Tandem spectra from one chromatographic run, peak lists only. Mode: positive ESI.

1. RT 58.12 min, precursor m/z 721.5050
# Mass  RelativeIntensity
184.067  6
579.645  11
580.603  34
581.564  100
582.615  3
663.532  8
705.621  2

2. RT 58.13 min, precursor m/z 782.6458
# Mass  RelativeIntensity
125.000  2
146.981  3
184.073  100
250.253  5
251.255  4
262.253  23
263.256  21
264.258  6
280.264  2
281.264  2
577.517  1
599.499  2
602.575  4
604.599  1
605.529  1
620.595  1

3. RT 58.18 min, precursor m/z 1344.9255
# Mass  RelativeIntensity
423.995  25
484.761  16
554.184  37
558.566  11
620.577  28
629.558  13
654.420  32
664.699  13
698.182  12
718.472  42
877.649  11
961.373  17
1014.903  42
1062.379  25
1115.708  37
1123.221  14
1232.157  22
1239.779  29
1298.830  25
1311.477  23
1327.340  100
1327.980  76

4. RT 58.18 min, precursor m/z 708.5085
# Mass  RelativeIntensity
439.205  3
440.207  5
495.266  33
496.269  70
551.328  33
552.332  100
607.390  9
608.394  59
664.457  11

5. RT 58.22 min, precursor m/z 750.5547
# Mass  RelativeIntensity
183.940  2
361.340  2
364.304  3
365.211  2
386.237  1
387.212  1
390.262  5
393.355  2
605.626  4
606.602  17
607.584  49
608.583  85
609.556  100
610.780  1
663.370  5
707.550  11
708.589  1
731.655  2
732.628  2
734.037  1

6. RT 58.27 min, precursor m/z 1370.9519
# Mass  RelativeIntensity
577.413  35
636.392  30
651.787  20
728.436  12
746.618  21
750.576  33
764.184  14
768.517  13
808.414  83
960.031  14
966.703  10
1027.863  28
1060.882  16
1071.798  15
1105.633  12
1145.084  20
1203.995  26
1322.985  18
1330.094  29
1330.908  16
1355.106  18
1361.865  100

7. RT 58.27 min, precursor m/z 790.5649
# Mass  RelativeIntensity
184.024  66
185.043  24
186.032  7
308.299  2
385.360  40
406.259  100
407.210  2
433.733  4
484.365  1
506.289  6
508.385  1
591.539  1
605.763  18
610.472  2
649.652  8
655.747  2
667.570  3
692.693  2
730.578  2
747.656  13
772.661  23
773.353  2

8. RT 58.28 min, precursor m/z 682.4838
# Mass  RelativeIntensity
153.075  32
169.117  26
174.075  23
209.248  25
227.145  32
271.098  32
281.116  37
309.209  28
329.264  47
339.088  36
341.309  71
342.281  31
368.259  100
370.281  61
371.345  38
395.488  62
397.274  23
453.962  22
490.308  38
589.735  38
647.655  54
664.956  45

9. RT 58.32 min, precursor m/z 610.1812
# Mass  RelativeIntensity
147.065  2
149.045  51
167.055  11
221.084  59
225.043  7
239.095  27
266.999  14
268.978  6
281.051  34
282.279  8
285.009  100
299.061  42
310.310  6
326.966  4
339.038  3
341.018  2
344.976  16
355.070  97
359.029  3
400.984  27
415.036  7
418.995  15

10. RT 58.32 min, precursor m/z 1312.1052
# Mass  RelativeIntensity
383.415  23
443.840  16
489.937  16
540.736  14
563.476  68
573.207  9
646.497  28
685.623  47
751.519  30
875.587  17
936.872  20
972.630  21
1017.318  12
1055.343  21
1090.883  51
1155.621  22
1188.804  55
1223.953  26
1241.739  13
1261.641  57
1273.755  100
1277.228  17

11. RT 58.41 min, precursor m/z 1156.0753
# Mass  RelativeIntensity
313.203  12
412.205  8
503.402  23
505.245  30
521.295  23
525.212  16
528.356  38
529.300  10
568.130  12
572.657  9
588.644  69
589.609  100
590.608  33
697.861  9
843.523  9
985.829  22
1014.739  10
1097.381  22
1109.997  10
1137.964  32
1138.809  33
1139.840  15

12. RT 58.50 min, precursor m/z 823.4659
# Mass  RelativeIntensity
235.173  4
527.368  5
643.696  3
682.676  100
763.327  5
764.747  7
804.813  5
805.703  10
806.594  6

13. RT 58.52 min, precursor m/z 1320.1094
# Mass  RelativeIntensity
565.436  46
661.302  31
665.357  39
669.708  30
680.734  29
712.273  49
729.134  32
741.226  46
761.587  30
776.451  35
799.817  43
881.714  42
886.880  46
933.880  44
955.034  66
994.811  45
1139.894  47
1205.977  37
1260.013  32
1287.857  33
1301.731  79
1302.697  100

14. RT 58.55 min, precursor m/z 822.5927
# Mass  RelativeIntensity
184.013  11
348.219  2
395.318  3
410.381  2
475.526  2
482.447  2
495.305  5
510.230  1
554.696  6
640.561  3
681.662  100
682.700  2
693.887  2
751.305  2
763.648  5
779.373  1
804.880  5
808.153  1
816.682  1

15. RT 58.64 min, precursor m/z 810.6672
# Mass  RelativeIntensity
183.981  27
524.617  1
605.610  2
625.634  1
627.631  21
629.640  1
630.698  6
648.753  1
669.604  9
751.520  100
752.225  3
792.676  13
793.810  2

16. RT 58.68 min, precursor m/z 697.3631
# Mass  RelativeIntensity
165.161  1
179.181  1
209.188  1
305.264  17
312.356  1
323.261  100
340.079  28
599.631  3
641.479  2
677.906  1
678.978  6
680.277  72
681.131  1

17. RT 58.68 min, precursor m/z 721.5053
# Mass  RelativeIntensity
95.086  2
104.040  1
109.101  3
123.118  1
124.152  1
124.999  1
138.095  1
174.138  1
184.073  100
185.077  6
208.951  1
232.280  1
239.237  2
473.938  1
541.891  1
579.530  3
580.537  30

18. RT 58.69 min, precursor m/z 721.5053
# Mass  RelativeIntensity
183.961  18
185.024  3
437.494  1
578.639  4
579.515  6
580.577  100
581.659  2
603.612  1
605.736  1
606.707  2
623.603  3
666.560  2
676.701  1
702.611  1
703.469  3
704.643  2

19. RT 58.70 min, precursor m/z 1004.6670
# Mass  RelativeIntensity
219.098  41
330.224  10
362.239  13
373.013  14
384.271  19
427.195  12
438.489  10
568.389  16
602.461  17
665.525  67
674.493  15
730.523  13
778.635  10
786.621  43
808.419  12
820.521  21
834.689  24
892.581  21
948.703  100
961.765  15
985.824  38
986.778  45

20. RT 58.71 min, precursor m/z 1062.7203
# Mass  RelativeIntensity
412.104  29
421.130  7
424.186  20
428.255  11
435.395  9
436.310  5
440.533  5
474.359  5
480.366  6
486.383  11
498.353  100
500.277  6
603.513  9
656.678  6
794.615  9
798.611  8
814.610  14
890.670  7
997.698  8
1019.621  5
1030.877  8
1044.864  33

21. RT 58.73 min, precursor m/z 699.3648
# Mass  RelativeIntensity
137.087  1
167.186  1
209.216  2
223.227  1
224.284  1
305.349  15
306.363  9
307.330  5
307.992  2
323.322  67
324.364  26
325.401  37
326.133  2
340.034  13
341.036  7
342.112  15
681.034  6
682.288  100
682.998  1

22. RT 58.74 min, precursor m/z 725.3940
# Mass  RelativeIntensity
339.346  6
364.427  22
365.323  22
391.274  8
453.418  7
483.390  13
563.636  18
573.530  4
579.672  3
601.602  11
605.685  8
621.649  5
623.552  4
627.594  100
628.876  4
667.633  4
681.678  4
682.667  16
689.635  5
707.692  20
708.615  4
717.113  6

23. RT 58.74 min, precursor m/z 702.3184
# Mass  RelativeIntensity
95.086  4
97.101  2
109.101  3
111.082  1
111.117  2
121.101  3
123.117  2
135.117  4
139.111  1
257.246  2
265.252  2
266.284  7
292.300  3
311.258  9
313.274  54
316.320  1
339.289  100
343.746  1
364.261  14
390.275  8
450.793  1
702.321  33

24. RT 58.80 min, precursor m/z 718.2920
# Mass  RelativeIntensity
95.085  6
97.101  4
109.101  5
111.117  2
121.100  2
135.116  2
137.132  2
184.073  100
239.237  2
265.252  3
280.297  2
308.294  3
316.077  1
325.271  3
326.277  2
339.290  10
340.292  15
341.295  6
378.276  2
379.279  1
577.512  23
577.589  3

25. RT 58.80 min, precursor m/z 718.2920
# Mass  RelativeIntensity
184.102  18
285.299  31
342.058  37
350.210  16
365.176  20
378.311  40
573.357  15
585.893  35
588.739  17
603.569  32
631.695  30
639.564  20
643.485  32
645.675  31
651.570  21
655.740  100
656.456  43
661.219  68
699.748  90
703.383  52
704.005  53
715.183  16

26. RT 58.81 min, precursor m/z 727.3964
# Mass  RelativeIntensity
215.193  21
364.286  13
369.219  14
390.476  8
405.229  7
414.307  15
428.517  11
433.303  29
454.330  8
466.314  12
484.533  13
496.369  10
564.603  32
566.680  24
586.003  10
586.863  22
592.877  8
629.435  100
664.602  38
684.484  11
709.647  21
710.605  14

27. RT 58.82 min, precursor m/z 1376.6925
# Mass  RelativeIntensity
362.317  51
496.483  36
650.489  47
655.345  35
672.273  43
710.508  47
726.461  90
730.431  41
742.650  44
750.339  45
754.398  73
792.962  44
911.684  36
927.695  35
992.681  67
1192.049  51
1316.137  41
1317.991  44
1333.977  76
1340.971  74
1358.072  80
1358.931  100

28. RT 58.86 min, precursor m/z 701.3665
# Mass  RelativeIntensity
139.037  7
145.158  6
191.126  4
209.267  4
224.195  14
225.277  10
306.259  8
307.244  9
323.371  4
324.405  100
325.401  34
326.293  5
343.970  7
392.483  9
478.735  7
525.477  6
563.394  4
641.913  18
645.355  10
682.556  7
683.557  43
684.404  90

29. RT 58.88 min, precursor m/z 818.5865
# Mass  RelativeIntensity
91.054  2
95.085  3
97.101  2
109.101  4
119.085  2
120.966  35
125.000  5
145.998  1
161.133  2
164.008  31
184.073  100
185.077  5
186.077  2
204.042  2
313.743  2
368.450  2
369.337  2
399.261  3
644.173  2
655.565  8
677.546  15
720.506  2

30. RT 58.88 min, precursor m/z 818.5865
# Mass  RelativeIntensity
184.060  8
290.263  6
379.208  6
397.491  6
498.504  5
526.397  6
633.702  51
668.234  15
675.146  10
677.644  71
681.673  6
695.505  5
720.591  15
728.737  6
775.568  100
776.390  5
782.849  7
794.613  6
800.889  18
802.468  5
810.213  8
818.587  34

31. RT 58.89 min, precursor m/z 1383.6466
# Mass  RelativeIntensity
453.257  27
564.274  23
615.541  32
633.649  42
651.529  24
731.506  52
733.473  37
851.715  32
899.930  33
999.653  24
1021.925  26
1085.739  23
1190.966  24
1255.855  52
1285.178  37
1285.909  33
1309.250  24
1324.589  28
1339.954  100
1340.786  24
1365.021  23
1366.163  51

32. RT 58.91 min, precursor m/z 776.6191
# Mass  RelativeIntensity
184.000  51
185.045  12
186.010  4
294.280  2
385.259  25
392.276  100
414.222  1
613.590  1
635.474  7
653.719  2
733.572  36
734.456  1
758.609  30

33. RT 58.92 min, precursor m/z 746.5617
# Mass  RelativeIntensity
183.989  18
484.121  1
491.458  1
573.444  1
605.568  100
606.309  2
615.257  1
649.268  3
649.925  3
692.557  2
729.774  2

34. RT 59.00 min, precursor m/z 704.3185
# Mass  RelativeIntensity
265.261  8
309.308  10
313.211  20
314.316  11
315.260  8
340.337  7
364.308  13
365.349  14
366.271  19
385.305  10
390.336  21
391.294  12
392.277  100
488.422  10
545.613  9
563.640  89
569.546  7
602.358  6
616.303  7
622.412  8
685.676  15
686.689  48

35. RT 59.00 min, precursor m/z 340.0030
# Mass  RelativeIntensity
81.115  10
91.115  4
95.073  24
111.097  13
119.080  5
121.093  21
123.160  5
133.157  8
135.105  26
139.120  5
149.013  7
151.097  26
163.159  16
164.160  7
177.202  4
179.123  6
192.173  14
247.275  100
265.256  98
266.148  13
267.216  13
285.298  38

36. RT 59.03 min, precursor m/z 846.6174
# Mass  RelativeIntensity
97.852  2
104.107  15
109.102  4
117.965  3
120.967  4
125.000  3
146.981  14
158.190  3
179.924  3
184.073  100
312.061  3
381.725  3
388.112  3
411.652  3
420.495  3
455.516  2
641.589  6
648.609  2
661.611  24
663.567  7
705.574  6
787.564  12

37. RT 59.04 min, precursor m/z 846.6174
# Mass  RelativeIntensity
248.067  1
524.422  1
621.844  1
661.691  100
705.705  4
748.838  2
787.520  10
803.667  6
828.962  3

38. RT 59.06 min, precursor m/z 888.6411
# Mass  RelativeIntensity
531.538  1
563.083  1
705.578  17
829.618  100
830.675  3
870.087  1

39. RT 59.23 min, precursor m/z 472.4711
# Mass  RelativeIntensity
187.190  24
189.099  17
206.167  40
209.039  13
235.161  30
299.357  64
351.071  33
371.445  24
391.231  87
399.660  46
417.319  100
439.421  20
454.467  38
455.438  77

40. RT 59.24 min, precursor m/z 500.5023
# Mass  RelativeIntensity
237.155  44
322.838  16
385.391  42
416.332  64
462.284  100
465.522  31
468.341  40
482.685  20

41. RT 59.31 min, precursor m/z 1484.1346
# Mass  RelativeIntensity
345.206  12
389.395  21
392.332  28
564.015  8
704.549  23
735.544  22
780.502  100
821.285  12
833.537  13
850.586  10
871.526  8
877.587  11
954.831  11
982.455  10
1030.473  19
1057.992  11
1197.662  12
1227.635  13
1300.375  8
1424.859  47
1465.919  28
1466.970  29

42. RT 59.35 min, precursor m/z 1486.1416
# Mass  RelativeIntensity
389.348  23
390.331  16
392.248  43
393.263  30
394.269  6
513.415  3
563.695  5
639.696  10
640.622  6
641.657  4
694.450  3
704.622  14
705.510  15
706.589  11
763.693  3
780.589  52
781.596  100
782.606  74
955.856  12
956.891  8
1031.715  11
1032.879  14

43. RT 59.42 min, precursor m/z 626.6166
# Mass  RelativeIntensity
241.170  29
244.046  23
262.286  21
284.267  22
339.352  54
341.357  86
358.343  31
362.433  44
406.687  19
439.967  42
468.556  21
507.665  29
521.497  57
552.377  54
563.609  70
568.701  35
581.522  61
582.144  22
598.905  20
608.695  100
609.618  30
615.236  35

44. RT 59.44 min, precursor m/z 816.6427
# Mass  RelativeIntensity
183.966  100
264.256  6
478.462  1
583.384  1
635.656  2
636.639  10
638.787  3
654.670  7
773.509  1
798.939  2

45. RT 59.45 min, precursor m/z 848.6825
# Mass  RelativeIntensity
184.062  100
505.339  15
566.327  12
580.475  24
606.526  11
629.530  11
661.510  16
663.618  49
665.635  11
668.757  21
682.815  9
707.672  53
708.581  18
725.550  14
755.060  19
786.036  11
789.560  58
805.618  23
826.381  12
830.840  39
831.754  16
832.712  26

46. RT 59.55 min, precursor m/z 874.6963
# Mass  RelativeIntensity
223.930  2
404.360  4
437.364  2
483.117  2
530.620  2
543.474  4
548.128  3
577.127  5
604.570  2
631.553  2
656.461  2
664.397  2
749.489  3
787.579  4
801.636  4
814.654  3
825.295  2
838.093  2
855.654  3
856.917  6
867.151  8
874.704  100

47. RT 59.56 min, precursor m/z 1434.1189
# Mass  RelativeIntensity
339.251  13
364.221  47
367.399  44
392.282  17
393.245  15
490.458  13
514.487  13
563.517  10
589.653  32
590.632  50
704.608  96
705.640  41
730.628  88
731.640  100
799.579  11
927.861  46
955.977  11
981.953  19
1294.241  10
1365.887  18
1402.815  24
1417.077  42

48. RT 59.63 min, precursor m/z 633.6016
# Mass  RelativeIntensity
134.959  5
165.061  6
247.169  8
249.276  8
262.216  7
265.240  24
267.256  30
275.270  17
276.102  5
293.243  100
295.277  4
321.293  10
325.250  4
349.274  44
350.337  5
370.370  6
397.362  8
413.485  4
559.573  30
603.617  19
615.646  84
616.863  4

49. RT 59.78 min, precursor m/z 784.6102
# Mass  RelativeIntensity
95.086  3
99.117  2
113.132  3
146.982  11
184.073  100
185.077  7
186.077  2
212.971  2
277.746  2
304.085  2
341.108  2
358.312  2
359.313  4
388.096  2
391.322  2
601.515  5
619.867  2
641.587  6
642.588  12
643.591  95
686.558  6
725.508  5

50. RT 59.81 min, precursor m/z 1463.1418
# Mass  RelativeIntensity
339.306  26
340.292  7
341.207  6
368.422  11
392.273  45
393.284  37
394.275  13
589.525  7
590.724  18
591.669  36
592.689  12
706.602  8
730.585  43
731.623  100
732.656  92
733.626  58
757.792  7
981.996  15
982.929  21
983.936  32
1404.004  9
1444.921  22

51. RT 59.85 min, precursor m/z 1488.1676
# Mass  RelativeIntensity
367.351  22
390.262  23
391.256  26
392.236  29
393.370  11
462.394  13
591.510  10
616.443  11
641.588  15
730.716  24
731.574  42
732.695  47
739.719  11
756.592  62
757.607  100
758.627  54
782.620  20
978.839  16
979.736  18
980.641  21
1008.132  18
1009.165  21

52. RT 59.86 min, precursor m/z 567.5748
# Mass  RelativeIntensity
281.295  16
282.279  67
283.283  96
284.286  34
299.306  17
300.309  25
301.312  8
309.327  13
310.309  55
311.313  100
312.317  41
327.337  13
328.340  25
329.343  10
567.579  1

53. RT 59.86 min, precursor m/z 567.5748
# Mass  RelativeIntensity
141.898  5
281.324  62
282.327  98
283.257  66
284.300  17
292.284  8
299.259  20
300.222  43
301.340  12
309.269  25
311.290  100
312.086  19
327.332  21
328.390  39
329.395  7
361.668  3
495.432  5
511.114  4
531.876  5
548.184  8
548.838  5
549.583  13

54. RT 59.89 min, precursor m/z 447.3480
# Mass  RelativeIntensity
133.820  34
183.984  77
289.079  100
309.182  74
409.119  27

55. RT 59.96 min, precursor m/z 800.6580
# Mass  RelativeIntensity
180.980  17
184.056  100
270.262  9
467.400  16
606.603  11
644.318  3
649.712  11
677.536  14
721.476  10
742.926  8
744.625  8
757.467  16
782.611  35
783.761  42

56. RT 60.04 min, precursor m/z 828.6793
# Mass  RelativeIntensity
184.045  18
365.316  2
480.395  2
534.526  4
560.348  2
646.498  2
648.862  2
666.555  4
667.283  2
685.722  5
686.610  5
687.688  37
688.600  2
694.582  4
705.598  4
758.476  3
768.908  2
769.574  13
785.563  42
786.466  4
810.700  100
811.434  6

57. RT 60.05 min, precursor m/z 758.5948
# Mass  RelativeIntensity
91.022  2
95.085  3
97.101  5
111.117  3
121.101  3
184.073  79
261.178  2
292.302  4
293.284  2
294.292  3
339.289  6
340.291  5
367.320  60
368.324  100
369.327  62
390.277  11
391.280  17
392.281  10
409.875  2
617.585  13
740.583  7

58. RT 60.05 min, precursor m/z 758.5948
# Mass  RelativeIntensity
294.338  27
368.376  8
369.302  10
390.273  68
399.157  10
512.916  8
589.861  12
605.546  46
617.525  100
740.708  24

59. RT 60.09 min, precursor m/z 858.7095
# Mass  RelativeIntensity
106.851  5
146.852  4
154.965  5
157.918  4
179.079  5
180.982  5
184.073  6
207.997  9
252.268  18
258.979  4
264.268  100
272.725  4
282.278  12
356.350  6
411.057  4
559.822  4
571.510  4
589.706  4
590.588  8
602.585  37
604.598  7
620.593  14

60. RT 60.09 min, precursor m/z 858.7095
# Mass  RelativeIntensity
620.635  12
638.617  7
651.544  2
673.638  4
771.500  2
782.595  100
783.266  4
800.636  12
824.679  1
858.705  3

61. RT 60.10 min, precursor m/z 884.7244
# Mass  RelativeIntensity
119.125  4
129.868  3
184.075  5
208.922  5
252.268  17
264.268  100
282.279  14
297.845  4
303.217  4
305.801  3
306.999  4
317.043  3
413.330  6
520.964  4
576.427  5
616.599  12
628.601  47
630.618  5
646.613  14
772.467  4

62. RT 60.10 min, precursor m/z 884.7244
# Mass  RelativeIntensity
345.400  1
586.710  1
628.594  1
646.631  18
664.611  3
728.354  1
768.609  1
808.665  100
809.409  5
810.086  1
820.613  1
826.652  14
852.547  1
866.864  3

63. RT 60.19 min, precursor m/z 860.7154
# Mass  RelativeIntensity
272.043  1
522.620  2
604.703  1
620.704  1
621.719  4
622.663  11
640.620  3
675.656  2
677.372  1
763.236  1
783.482  10
784.672  100
785.683  6
801.634  3
802.730  11
804.251  1

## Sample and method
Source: Mus musculus
Mass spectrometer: LTQ Orbitrap Velos
Sample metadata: strain: C57BL/6J; material: brain cortex; time: 6 days; method: LC-MS/MS lipidomics, positive mode, C18 150 mm; treatment: West Nile virus E218A mutant; extract: MPLEx chloroform/methanol, lipid phase
Project: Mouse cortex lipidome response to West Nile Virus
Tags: omics, lipidomics, WNV
MassIVE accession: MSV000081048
